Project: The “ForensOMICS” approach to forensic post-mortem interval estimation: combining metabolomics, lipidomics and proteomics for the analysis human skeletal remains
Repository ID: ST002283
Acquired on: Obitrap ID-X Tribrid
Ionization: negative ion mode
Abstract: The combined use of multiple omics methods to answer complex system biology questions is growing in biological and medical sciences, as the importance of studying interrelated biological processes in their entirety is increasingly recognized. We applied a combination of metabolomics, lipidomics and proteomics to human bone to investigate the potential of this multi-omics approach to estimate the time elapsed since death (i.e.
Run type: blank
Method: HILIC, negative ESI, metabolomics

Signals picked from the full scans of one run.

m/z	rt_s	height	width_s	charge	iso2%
709.430	106	2.2e4	2	-	-
641.014	106	1.9e4	3	-	-
451.130	106	1.7e4	3	-	-
546.137	106	1.7e4	3	-	-
680.067	106	1.5e4	5	-	-
301.129	106	1.4e4	4	-	-
279.060	106	1.3e4	2	-	-
795.317	106	1.3e4	2	-	-
474.113	106	1.2e4	4	-	-
532.122	106	1.1e4	5	-	-
166.022	106	1.0e4	23	-	-
231.932	106	1.7e4	20	-	-
341.102	106	1.4e4	5	-	-
541.102	106	9.5e3	2	-	-
481.365	107	4.3e4	3	1	-
516.016	107	2.1e4	4	-	-
485.134	107	2.0e4	3	-	-
448.147	107	1.9e4	4	-	-
705.231	107	1.6e4	2	-	-
322.166	107	1.5e4	3	-	-
391.252	107	1.2e4	3	-	-
659.342	107	4.0e4	3	1	-
187.861	107	2.4e4	3	-	-
189.858	107	1.8e4	2	-	-
583.046	107	1.6e4	3	-	-
459.099	107	1.6e4	3	-	-
471.116	107	1.4e4	4	-	-
457.099	107	1.1e4	2	-	-
458.988	107	9.9e3	3	-	-
383.112	107	9.7e3	5	-	-
503.031	107	8.7e3	2	-	-
269.139	107	8.2e3	2	-	-
623.345	107	6.0e4	3	1	-
441.252	107	5.2e4	3	1	-
703.232	107	4.9e4	3	-	-
437.061	107	4.1e4	4	1	19
515.131	107	4.0e4	4	1	-
217.878	107	2.7e4	3	-	-
582.048	107	2.3e4	6	-	-
695.414	107	2.0e4	3	-	-
464.134	107	1.9e4	4	-	-
458.239	107	1.9e4	4	-	-
319.231	107	1.7e4	5	-	-
309.623	107	1.5e4	3	-	-
666.017	107	1.5e4	6	-	-
173.409	107	1.4e4	4	-	-
312.725	107	1.4e4	3	-	-
517.369	107	8.7e3	5	-	-
337.184	107	5.3e4	4	-	-
634.978	107	3.8e4	4	-	-
530.049	107	3.6e4	6	-	-
498.355	107	3.2e4	4	1	-
389.005	107	2.9e4	3	-	-
449.203	107	2.3e4	3	-	-
587.052	107	1.9e4	2	-	-
421.047	107	1.2e4	2	-	-
460.098	107	1.0e4	3	-	-
645.327	108	2.6e4	3	1	-
315.136	108	1.7e4	4	-	-
583.118	108	1.4e4	6	-	-
689.216	108	1.2e4	3	1	-
713.314	108	1.2e4	3	-	-
381.151	108	1.1e4	2	-	-
259.119	108	9.7e3	2	-	-
196.963	108	8.0e3	2	-	-
130.993	108	6.1e4	4	-	-
287.123	108	2.4e4	4	-	-
259.001	108	1.3e4	4	-	-
300.075	108	7.5e3	3	-	-
405.268	108	5.9e4	3	1	-
605.042	108	5.2e4	2	1	29
277.144	108	1.6e4	3	-	-
531.049	108	1.6e4	5	-	-
338.187	108	1.1e4	4	-	-
173.004	108	1.1e4	7	-	-
416.980	108	9.3e3	3	-	-
351.014	108	9.0e3	2	-	-
681.398	108	8.4e3	3	-	-
527.087	108	8.3e3	2	-	-
485.279	109	2.8e4	4	1	-
327.086	109	2.6e4	12	-	-
446.203	109	2.3e4	3	-	-
609.329	109	2.2e4	2	1	-
369.127	109	1.9e4	4	-	-
347.011	109	1.8e4	5	-	-
320.208	109	1.8e4	4	-	-
689.180	109	9.7e3	1	-	-
435.188	109	9.1e3	4	-	-
499.966	109	8.1e3	5	-	-
265.037	109	7.5e3	2	-	-
433.128	109	4.9e4	4	1	-
425.123	109	4.0e4	8	1	-
382.131	109	3.7e4	4	-	-
631.311	109	2.1e4	2	-	-
398.123	109	1.9e4	7	-	-
355.111	109	1.6e4	3	-	-
395.244	109	1.6e4	4	-	-
397.259	109	1.5e4	4	-	-
927.047	109	1.0e4	3	-	-
484.339	109	9.8e3	3	-	-
590.990	109	9.8e3	2	-	-
433.102	109	8.8e3	5	-	-
225.025	109	2.3e4	4	-	-
363.221	109	1.7e4	4	-	-
384.096	109	9.0e3	3	-	-
304.034	109	4.2e4	4	1	-
597.980	109	2.8e4	3	-	-
455.025	109	2.5e4	2	-	-
277.015	109	2.3e4	4	-	-
373.259	109	1.4e4	3	-	-
581.022	109	8.0e3	5	-	-
648.978	110	2.6e4	3	-	-
243.036	110	1.9e4	4	-	-
501.115	110	1.9e4	4	-	-
289.041	110	1.7e4	3	-	-
513.033	110	1.6e4	3	-	-
269.034	110	1.0e4	3	-	-
912.995	110	8.9e3	3	-	-
450.118	110	8.2e3	3	-	-
569.102	110	7.8e3	3	-	-
456.973	110	5.2e4	3	1	-
224.028	110	3.2e4	3	-	-
777.030	110	2.8e4	3	1	-
242.039	110	2.5e4	4	-	-
629.213	110	1.5e4	2	-	-
529.305	110	1.3e4	3	-	-
414.249	110	9.2e3	3	-	-
445.084	110	8.1e3	3	-	-
531.024	110	6.7e4	3	1	18
442.993	110	6.0e4	3	1	-
211.046	110	5.3e4	7	-	-
377.004	110	2.9e4	7	1	-
305.215	110	2.7e4	5	1	-
615.198	110	2.0e4	2	-	-
279.127	110	1.8e4	4	-	-
502.350	110	1.6e4	6	-	-
616.199	110	1.4e4	2	1	-
209.085	110	1.3e4	3	-	-
775.017	110	1.1e4	3	-	-
580.990	110	9.7e3	3	-	-
595.007	110	7.7e3	2	-	-
488.979	110	7.3e3	5	-	-
673.019	111	3.6e4	3	1	-
619.962	111	3.3e4	3	-	-
602.972	111	3.0e4	3	-	-
341.270	111	2.2e4	3	1	-
283.137	111	2.0e4	3	-	-
288.044	111	1.9e4	3	-	-
611.070	111	1.7e4	2	-	-
576.973	111	1.6e4	3	-	-
279.012	111	1.1e4	3	-	-
622.978	111	1.1e4	3	-	-
713.020	111	8.8e3	2	-	-
317.037	111	6.5e4	3	1	15
225.008	111	3.5e4	4	-	-
364.043	111	1.7e4	4	-	-
504.366	111	9.2e3	3	-	-
591.995	111	9.1e3	7	-	-
341.160	111	8.3e3	3	-	-
373.136	111	8.0e3	12	-	-
226.007	111	7.4e3	2	-	-
355.011	111	4.6e4	4	1	-
670.960	111	1.6e4	3	-	-
515.997	111	1.5e4	7	1	-
601.155	111	1.4e4	2	-	-
335.190	111	1.4e4	3	-	-
309.153	112	5.8e4	5	1	-
291.200	112	3.4e4	7	1	-
284.114	112	2.4e4	4	-	-
354.014	112	2.1e4	4	-	-
458.010	112	9.5e3	5	-	-
365.039	112	9.0e3	4	-	-
371.028	112	1.1e4	5	-	-
451.022	112	7.9e3	7	-	-
367.014	112	7.3e3	3	-	-
339.008	112	3.7e4	3	-	-
375.024	112	2.8e4	4	-	-
301.006	112	1.9e4	4	-	-
719.025	112	1.0e4	2	-	-
295.137	113	6.5e4	4	-	-
392.977	113	4.1e4	7	-	-
423.009	113	3.3e4	6	-	-
343.212	113	1.6e4	3	-	-
456.031	113	4.5e4	6	1	25
566.995	113	1.7e4	8	-	-
871.022	113	1.4e4	3	1	-
954.965	113	1.2e4	2	-	-
627.991	113	1.0e4	5	-	-
432.989	113	9.9e3	5	-	-
505.010	113	9.0e3	5	-	-
854.990	113	8.7e3	2	1	-
947.020	113	7.2e3	2	-	-
124.040	113	4.7e4	40	-	-
412.982	113	2.2e4	6	-	-
683.040	113	1.1e4	3	-	-
376.024	113	1.0e4	4	-	-
474.235	113	9.8e3	3	-	-
135.045	113	8.7e3	11	-	-
696.998	113	8.7e3	3	-	-
612.954	113	8.3e3	3	-	-
